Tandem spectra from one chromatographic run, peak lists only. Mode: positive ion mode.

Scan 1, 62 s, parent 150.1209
m_z: [91.059, 105.068, 106.070, 115.054, 120.080, 121.089, 122.026, 122.085, 134.096, 134.936, 135.103, 135.955, 136.105, 136.129]
intensity: [84, 108, 124, 101, 215, 68, 78, 114, 350, 93, 999, 38, 205, 114]

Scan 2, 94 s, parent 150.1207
m_z: [46.910, 91.051, 103.060, 104.006, 105.068, 107.075, 116.049, 117.071, 120.081, 134.095, 134.946, 135.104, 136.107, 137.032, 137.102, 143.838, 148.115]
intensity: [42, 112, 118, 89, 112, 120, 97, 100, 224, 734, 122, 999, 104, 104, 79, 39, 106]

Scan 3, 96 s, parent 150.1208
m_z: [95.081, 106.062, 107.083, 108.988, 115.057, 117.069, 119.065, 120.079, 121.084, 134.095, 134.938, 135.103, 136.107, 139.064]
intensity: [117, 111, 84, 93, 103, 87, 82, 192, 107, 599, 128, 999, 249, 128]

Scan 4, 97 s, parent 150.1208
m_z: [90.977, 101.952, 106.068, 107.081, 120.082, 122.094, 133.085, 134.097, 134.955, 135.103, 136.105, 148.113]
intensity: [46, 60, 54, 68, 128, 120, 75, 450, 45, 999, 64, 42]

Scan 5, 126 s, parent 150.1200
m_z: [87.911, 91.055, 94.065, 104.006, 107.072, 118.062, 120.079, 134.097, 134.944, 135.104, 135.125, 135.955, 136.107, 137.057]
intensity: [69, 82, 102, 65, 107, 102, 324, 486, 48, 999, 41, 54, 298, 48]

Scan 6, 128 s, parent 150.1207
m_z: [94.080, 107.077, 108.080, 112.957, 120.078, 133.086, 134.095, 135.103, 136.106]
intensity: [67, 122, 46, 115, 134, 71, 651, 999, 73]

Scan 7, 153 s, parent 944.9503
m_z: [226.961, 775.756, 882.679, 941.703]
intensity: [639, 879, 999, 719]

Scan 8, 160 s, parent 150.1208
m_z: [90.975, 93.056, 94.067, 103.054, 106.062, 115.954, 118.064, 119.070, 120.044, 120.080, 121.093, 122.019, 122.098, 132.080, 133.073, 134.095, 134.941, 135.103, 136.108, 136.153]
intensity: [115, 98, 40, 92, 65, 112, 67, 87, 115, 169, 96, 83, 123, 121, 81, 418, 106, 999, 275, 89]

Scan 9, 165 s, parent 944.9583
m_z: [515.936, 606.728, 761.275, 788.973, 819.738, 851.749]
intensity: [577, 754, 888, 643, 910, 999]

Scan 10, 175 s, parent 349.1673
m_z: [124.994, 135.110, 143.898, 146.186, 172.131, 193.022, 203.014, 203.102, 214.908, 231.907, 236.997, 240.988, 241.040, 251.985, 283.079, 311.816, 319.927, 331.184, 347.155]
intensity: [852, 691, 470, 720, 705, 823, 955, 779, 353, 705, 823, 705, 999, 632, 632, 837, 691, 485, 500]

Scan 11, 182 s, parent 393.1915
m_z: [163.984, 167.007, 167.108, 198.911, 200.999, 202.906, 206.239, 220.026, 222.905, 223.045, 224.119, 238.950, 240.117, 241.934, 244.059, 248.990, 254.932, 256.861, 263.047, 286.019, 296.298, 306.159, 310.131, 327.172, 331.201, 340.987, 345.222, 347.856, 347.912, 376.009, 391.178]
intensity: [770, 878, 675, 689, 743, 365, 999, 824, 716, 662, 500, 500, 216, 892, 945, 648, 554, 716, 284, 567, 554, 257, 554, 824, 702, 392, 324, 419, 689, 446, 702]

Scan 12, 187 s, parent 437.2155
m_z: [153.125, 167.000, 222.899, 224.963, 225.044, 241.931, 241.980, 276.961, 279.943, 294.892, 297.787, 300.931, 309.936, 311.167, 313.964, 316.912, 318.959, 325.199, 327.273, 340.036, 349.172, 350.415, 359.251, 368.163, 379.839, 397.887]
intensity: [669, 533, 999, 386, 204, 272, 806, 658, 261, 442, 363, 409, 420, 397, 477, 477, 420, 477, 624, 329, 522, 363, 477, 431, 635, 454]

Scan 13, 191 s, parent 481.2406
m_z: [195.027, 213.042, 226.117, 251.127, 253.072, 268.936, 269.122, 273.103, 279.122, 295.121, 307.083, 311.090, 317.103, 331.390, 334.062, 340.058, 341.222, 362.109, 374.795, 380.950, 384.364, 390.349, 399.159, 399.811, 410.309, 415.133, 417.833, 423.843, 434.874]
intensity: [573, 661, 632, 485, 911, 603, 676, 588, 691, 544, 999, 441, 573, 749, 837, 735, 720, 529, 661, 235, 661, 808, 808, 264, 294, 661, 837, 632, 749]

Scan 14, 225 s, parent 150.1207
m_z: [105.072, 106.062, 107.089, 118.062, 120.079, 121.082, 123.099, 128.000, 134.096, 135.103, 136.106, 148.101]
intensity: [33, 31, 31, 61, 214, 31, 36, 40, 402, 999, 285, 38]

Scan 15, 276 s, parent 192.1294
m_z: [91.054, 92.057, 103.060, 118.064, 119.048, 120.053, 121.965, 134.971, 142.072, 150.128, 172.957]
intensity: [425, 133, 143, 123, 999, 138, 111, 113, 111, 156, 156]

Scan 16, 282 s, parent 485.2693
m_z: [123.048, 132.990, 140.957, 158.081, 187.110, 195.104, 219.098, 255.155, 274.140, 283.142, 318.199, 329.087, 336.226, 337.212, 337.253, 338.265, 339.249, 340.201, 341.009, 356.292, 367.296, 406.841, 412.285, 413.282, 414.291, 430.299, 431.293, 436.361, 448.305, 449.230, 467.786, 468.253, 469.175, 470.301, 474.259, 476.284]
intensity: [112, 80, 95, 93, 100, 97, 89, 115, 100, 102, 98, 82, 100, 77, 358, 233, 79, 92, 90, 89, 97, 84, 999, 354, 85, 184, 167, 98, 135, 98, 87, 93, 98, 138, 89, 90]

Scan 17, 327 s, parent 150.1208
m_z: [91.055, 93.062, 105.055, 120.081, 134.096, 135.103, 136.106, 148.110]
intensity: [50, 31, 34, 275, 508, 999, 119, 32]

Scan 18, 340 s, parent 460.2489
m_z: [103.036, 103.054, 105.068, 107.087, 115.056, 116.989, 117.052, 119.085, 120.087, 120.975, 121.023, 121.089, 129.051, 135.080, 136.085, 147.063, 179.045, 196.114, 197.063, 223.060, 231.078, 239.060, 243.068, 251.070, 257.075, 281.133, 281.981, 294.198, 329.248, 346.888, 362.835, 383.264, 394.899, 431.208, 431.278, 449.744]
intensity: [63, 60, 59, 60, 61, 48, 64, 999, 81, 44, 57, 61, 118, 435, 86, 67, 40, 48, 43, 48, 46, 45, 42, 46, 40, 42, 63, 52, 39, 55, 51, 42, 46, 52, 45, 69]

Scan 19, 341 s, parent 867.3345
m_z: [453.167, 454.171, 455.169]
intensity: [999, 235, 110]

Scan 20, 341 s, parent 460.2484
m_z: [115.056, 117.067, 119.087, 119.109, 119.857, 120.087, 127.114, 129.055, 130.057, 133.068, 135.081, 139.113, 145.096, 147.066, 171.119, 202.099, 233.071, 251.086, 253.045, 266.149, 274.911, 277.107, 281.140, 292.934, 305.137, 305.175, 312.886, 314.846, 315.083, 323.282, 345.027, 362.177, 377.156, 391.155, 443.176, 443.264]
intensity: [87, 155, 999, 55, 60, 215, 85, 142, 197, 175, 445, 137, 107, 127, 130, 45, 115, 100, 60, 107, 115, 117, 77, 140, 92, 102, 55, 147, 160, 67, 162, 55, 125, 125, 75, 85]

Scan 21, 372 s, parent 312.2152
m_z: [97.098, 98.985, 109.103, 118.071, 136.032, 140.979, 150.067, 159.140, 175.031, 190.900, 194.907, 198.909, 211.098, 224.910, 226.908, 227.085, 246.082, 268.261, 268.956, 278.936, 286.977]
intensity: [112, 999, 81, 91, 93, 83, 62, 66, 69, 40, 85, 78, 102, 66, 86, 110, 90, 112, 71, 71, 57]

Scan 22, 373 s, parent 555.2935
m_z: [107.966, 147.025, 166.052, 169.087, 175.068, 233.090, 251.108, 260.102, 274.081, 280.960, 284.128, 287.148, 287.199, 288.188, 288.911, 289.153, 289.836, 290.158, 291.114, 291.158, 291.189, 292.195, 292.866, 302.867, 307.160, 309.092, 310.875, 311.125, 357.198, 371.853, 378.882, 386.939, 414.889, 483.263, 530.774, 536.359]
intensity: [65, 65, 72, 57, 51, 199, 47, 52, 55, 65, 56, 59, 80, 78, 73, 999, 64, 233, 69, 49, 194, 51, 60, 49, 214, 66, 57, 56, 57, 52, 66, 51, 70, 69, 57, 54]

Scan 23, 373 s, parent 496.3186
m_z: [104.105, 106.109, 123.116, 124.996, 155.037, 162.941, 164.066, 165.123, 168.937, 169.126, 184.072, 185.076, 186.079, 209.055, 226.938, 230.235, 239.239, 241.928, 251.976, 256.963, 259.099, 264.101, 270.118, 304.900, 313.268, 314.273, 330.974, 347.152, 349.179, 353.204, 365.186, 369.206, 374.229, 478.323, 479.344, 494.271]
intensity: [302, 76, 58, 117, 73, 70, 60, 66, 61, 58, 999, 111, 62, 69, 57, 67, 67, 71, 60, 62, 60, 67, 78, 70, 96, 76, 74, 65, 65, 69, 67, 69, 79, 118, 63, 71]

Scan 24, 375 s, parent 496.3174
m_z: [95.087, 104.106, 105.105, 105.129, 123.046, 125.003, 158.958, 163.016, 166.060, 167.067, 177.083, 184.072, 213.173, 239.242, 242.278, 256.093, 258.113, 289.152, 292.903, 309.221, 313.277, 321.131, 321.238, 353.986, 375.192, 406.861, 412.921, 434.841, 438.404, 440.269, 469.252, 478.323, 479.331, 493.325, 494.267, 494.346]
intensity: [58, 273, 53, 68, 49, 39, 46, 51, 42, 51, 41, 999, 40, 41, 50, 54, 68, 51, 43, 52, 56, 65, 41, 50, 47, 54, 43, 51, 53, 50, 38, 75, 56, 40, 46, 41]

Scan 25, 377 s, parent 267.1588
m_z: [98.985, 99.018, 99.127, 105.066, 123.112, 164.069, 215.078, 228.933, 253.182]
intensity: [999, 94, 91, 121, 149, 141, 69, 105, 113]

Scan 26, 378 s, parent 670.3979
m_z: [95.052, 104.108, 125.001, 184.074, 185.069, 194.935, 204.088, 259.125, 265.112, 266.900, 273.173, 282.133, 323.211, 346.905, 367.885, 401.198, 405.266, 432.198, 436.990, 459.241, 464.850, 482.364, 490.845, 496.732, 599.292, 603.294, 609.360, 615.314, 628.292, 651.052, 652.408, 653.429, 656.624]
intensity: [151, 46, 88, 999, 88, 124, 95, 69, 116, 78, 69, 65, 69, 93, 69, 80, 109, 69, 90, 90, 78, 124, 118, 46, 95, 65, 88, 93, 36, 90, 88, 124, 44]

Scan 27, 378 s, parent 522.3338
m_z: [123.040, 147.112, 167.139, 169.051, 173.096, 183.006, 184.073, 185.080, 197.072, 223.099, 225.104, 226.950, 228.918, 239.163, 242.283, 250.950, 251.124, 256.878, 258.123, 266.257, 276.161, 307.154, 307.245, 318.669, 320.897, 323.229, 333.165, 339.289, 342.883, 358.080, 431.094, 437.269, 445.170, 477.255, 478.212, 496.270]
intensity: [143, 104, 125, 175, 89, 133, 999, 115, 125, 146, 104, 89, 107, 156, 143, 125, 107, 94, 190, 110, 94, 112, 112, 154, 120, 120, 97, 138, 94, 175, 110, 112, 97, 86, 89, 110]

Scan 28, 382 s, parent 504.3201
m_z: [86.096, 104.107, 147.992, 248.912, 303.194, 309.103, 325.160, 401.236, 401.852, 445.268, 446.199, 446.271, 447.274, 447.448, 489.320]
intensity: [37, 267, 34, 37, 34, 31, 31, 33, 30, 999, 33, 225, 107, 34, 36]

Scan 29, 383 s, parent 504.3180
m_z: [104.107, 140.148, 146.982, 174.968, 225.047, 234.971, 244.909, 251.093, 259.128, 281.091, 289.142, 307.105, 317.203, 338.871, 357.165, 359.135, 360.120, 367.335, 369.119, 369.169, 375.293, 381.915, 419.170, 426.314, 443.272, 445.182, 445.268, 446.271, 446.317, 446.348, 447.272, 449.265, 455.207, 461.269, 462.287, 502.238]
intensity: [406, 54, 76, 65, 77, 79, 61, 59, 51, 52, 64, 65, 50, 93, 57, 44, 82, 52, 62, 61, 57, 62, 52, 51, 65, 163, 999, 232, 50, 48, 86, 57, 65, 55, 61, 50]

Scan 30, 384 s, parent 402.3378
m_z: [117.072, 129.994, 163.073, 184.075, 186.922, 187.031, 201.943, 205.905, 220.934, 222.971, 233.135, 233.901, 252.068, 282.159, 282.882, 283.262, 283.300, 284.142, 284.265, 284.873, 284.981, 285.277, 285.926, 286.138, 289.155, 295.163, 318.338, 320.323, 326.978]
intensity: [57, 39, 121, 109, 86, 96, 52, 87, 57, 73, 87, 105, 98, 96, 43, 999, 59, 45, 337, 37, 61, 64, 36, 43, 114, 45, 59, 41, 86]

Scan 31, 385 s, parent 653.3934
m_z: [104.104, 107.966, 125.005, 184.075, 185.074, 186.074, 189.009, 207.078, 220.931, 240.099, 244.940, 298.884, 301.999, 305.913, 308.728, 310.925, 334.914, 342.927, 358.856, 363.197, 394.888, 404.865, 409.169, 418.220, 421.251, 423.250, 437.193, 482.219, 491.316, 509.192, 531.265, 540.812, 578.778, 579.027, 591.356, 651.437]
intensity: [140, 143, 65, 999, 86, 109, 67, 93, 112, 109, 138, 109, 114, 143, 83, 106, 114, 130, 101, 106, 104, 104, 145, 114, 156, 99, 67, 106, 73, 93, 112, 99, 104, 62, 114, 83]

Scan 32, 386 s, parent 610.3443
m_z: [107.968, 127.038, 177.048, 181.882, 184.073, 185.078, 200.949, 210.119, 226.950, 241.093, 244.181, 262.919, 270.986, 282.992, 294.169, 295.221, 317.206, 323.264, 324.192, 352.191, 353.174, 353.200, 360.089, 363.276, 367.179, 370.385, 453.238, 455.011, 499.044, 505.825, 512.764, 515.399, 516.289, 573.347, 576.358, 607.372]
intensity: [157, 123, 146, 87, 999, 198, 90, 141, 103, 159, 139, 157, 141, 108, 108, 175, 95, 154, 121, 131, 134, 154, 121, 136, 154, 157, 108, 113, 149, 121, 100, 87, 146, 90, 146, 105]

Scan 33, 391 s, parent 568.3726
m_z: [150.128, 151.076, 181.016, 184.072, 185.063, 226.957, 231.137, 243.181, 262.935, 265.102, 267.932, 282.905, 318.871, 359.252, 370.891, 379.980, 396.972, 408.920, 412.025, 430.830, 437.298, 452.303, 453.039, 459.847, 461.346, 463.160, 464.364, 477.315, 482.368, 482.792, 493.167, 504.363, 520.264, 565.346, 568.379]
intensity: [177, 136, 200, 999, 146, 224, 251, 177, 109, 146, 166, 166, 146, 177, 129, 54, 119, 99, 54, 160, 153, 156, 102, 143, 150, 224, 153, 200, 187, 133, 184, 112, 122, 156, 102]

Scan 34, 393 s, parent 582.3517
m_z: [183.059, 183.898, 184.074, 185.070, 200.943, 238.108, 245.086, 254.900, 262.922, 265.957, 269.089, 270.305, 295.145, 310.844, 334.226, 335.274, 349.161, 356.931, 363.295, 381.163, 401.205, 402.122, 405.253, 415.189, 426.025, 451.240, 475.303, 475.785, 488.312, 492.370, 494.377, 495.001, 497.280, 534.300, 543.313, 564.365]
intensity: [108, 83, 999, 100, 77, 120, 81, 37, 71, 108, 55, 77, 87, 67, 140, 120, 77, 75, 112, 95, 67, 67, 106, 89, 87, 81, 75, 89, 69, 49, 122, 100, 71, 97, 69, 69]

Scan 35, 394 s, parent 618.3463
m_z: [104.107, 141.054, 146.989, 165.087, 184.067, 205.089, 206.067, 222.896, 289.148, 301.038, 302.916, 306.135, 347.893, 350.888, 356.698, 411.212, 432.834, 434.297, 435.304, 436.309, 436.341, 437.292, 438.412, 457.054, 462.842, 471.198, 474.374, 478.823, 481.125, 483.337, 511.195, 554.311, 559.305, 560.301, 561.307, 562.324]
intensity: [142, 95, 149, 133, 86, 119, 95, 114, 95, 88, 133, 91, 107, 100, 128, 116, 91, 112, 480, 226, 158, 107, 88, 105, 93, 102, 86, 91, 95, 123, 95, 95, 999, 538, 175, 102]

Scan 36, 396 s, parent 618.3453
m_z: [65.908, 128.950, 146.979, 191.064, 192.948, 200.959, 237.071, 262.921, 282.109, 305.141, 343.930, 344.177, 349.232, 352.879, 353.305, 356.326, 371.163, 401.249, 416.837, 435.318, 436.302, 453.251, 457.336, 464.342, 478.128, 489.166, 506.322, 555.395, 557.052, 557.292, 557.400, 559.298, 560.304, 560.364, 561.301, 615.461]
intensity: [69, 61, 85, 58, 84, 96, 67, 80, 93, 90, 71, 63, 59, 63, 80, 67, 61, 101, 58, 271, 122, 75, 66, 71, 59, 67, 75, 75, 64, 72, 79, 999, 243, 69, 59, 61]

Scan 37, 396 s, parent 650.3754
m_z: [162.943, 178.024, 184.073, 185.082, 186.076, 187.903, 209.096, 220.958, 221.109, 224.954, 288.925, 293.132, 306.948, 321.124, 335.176, 345.208, 354.188, 363.166, 367.083, 367.144, 370.921, 380.876, 380.981, 381.296, 387.288, 406.232, 409.218, 475.837, 479.151, 482.354, 491.316, 517.280, 518.811, 547.302, 595.292, 647.349]
intensity: [57, 36, 999, 144, 63, 32, 64, 47, 66, 54, 62, 34, 51, 47, 36, 41, 50, 53, 63, 40, 36, 40, 46, 66, 34, 38, 48, 45, 40, 53, 49, 51, 50, 54, 50, 34]

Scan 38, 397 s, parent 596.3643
m_z: [107.971, 140.125, 157.066, 160.063, 184.072, 185.078, 200.945, 225.256, 236.912, 278.218, 322.170, 324.891, 333.197, 333.241, 351.881, 370.849, 377.161, 378.248, 412.215, 412.890, 413.258, 422.861, 429.228, 431.284, 438.880, 443.772, 445.854, 464.218, 471.238, 482.337, 493.277, 500.771, 529.102, 529.368, 577.132, 594.370]
intensity: [85, 65, 73, 89, 999, 108, 80, 83, 94, 89, 66, 70, 93, 89, 81, 63, 86, 65, 89, 114, 73, 75, 71, 70, 65, 83, 78, 93, 63, 71, 65, 91, 63, 70, 73, 101]

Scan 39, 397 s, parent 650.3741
m_z: [158.964, 171.023, 175.152, 183.920, 184.071, 185.076, 186.025, 223.123, 226.959, 249.135, 266.169, 277.134, 295.936, 334.889, 337.114, 340.128, 343.215, 345.197, 361.246, 362.245, 365.137, 366.268, 372.161, 378.825, 382.389, 391.018, 395.343, 414.951, 447.899, 482.354, 522.836, 538.325, 555.274, 576.783, 578.773, 608.200]
intensity: [89, 68, 108, 67, 999, 89, 79, 89, 80, 125, 84, 89, 97, 70, 128, 70, 68, 67, 123, 65, 61, 61, 68, 63, 61, 72, 67, 82, 72, 125, 60, 73, 60, 67, 73, 89]

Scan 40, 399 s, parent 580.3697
m_z: [156.065, 158.960, 166.091, 183.987, 184.071, 185.077, 244.029, 265.099, 282.909, 288.929, 293.170, 349.240, 351.199, 353.684, 354.958, 355.843, 358.348, 365.134, 379.283, 380.886, 391.826, 398.314, 421.218, 438.756, 447.171, 455.887, 462.386, 477.207, 482.823, 502.899, 506.336, 519.293, 535.352, 547.392, 577.372, 578.296]
intensity: [117, 109, 128, 82, 999, 146, 128, 157, 114, 167, 120, 114, 98, 149, 101, 85, 72, 72, 74, 130, 80, 130, 106, 151, 311, 98, 93, 77, 80, 88, 154, 146, 133, 101, 125, 104]

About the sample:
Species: Acropora yongei
Instrument: maXis
Study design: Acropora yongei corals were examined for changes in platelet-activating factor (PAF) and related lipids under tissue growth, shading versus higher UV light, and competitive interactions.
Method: C18 UPLC, positive ESI, maXis Q-TOF
Extract: 70% methanol
Material: coral tissue extract
Data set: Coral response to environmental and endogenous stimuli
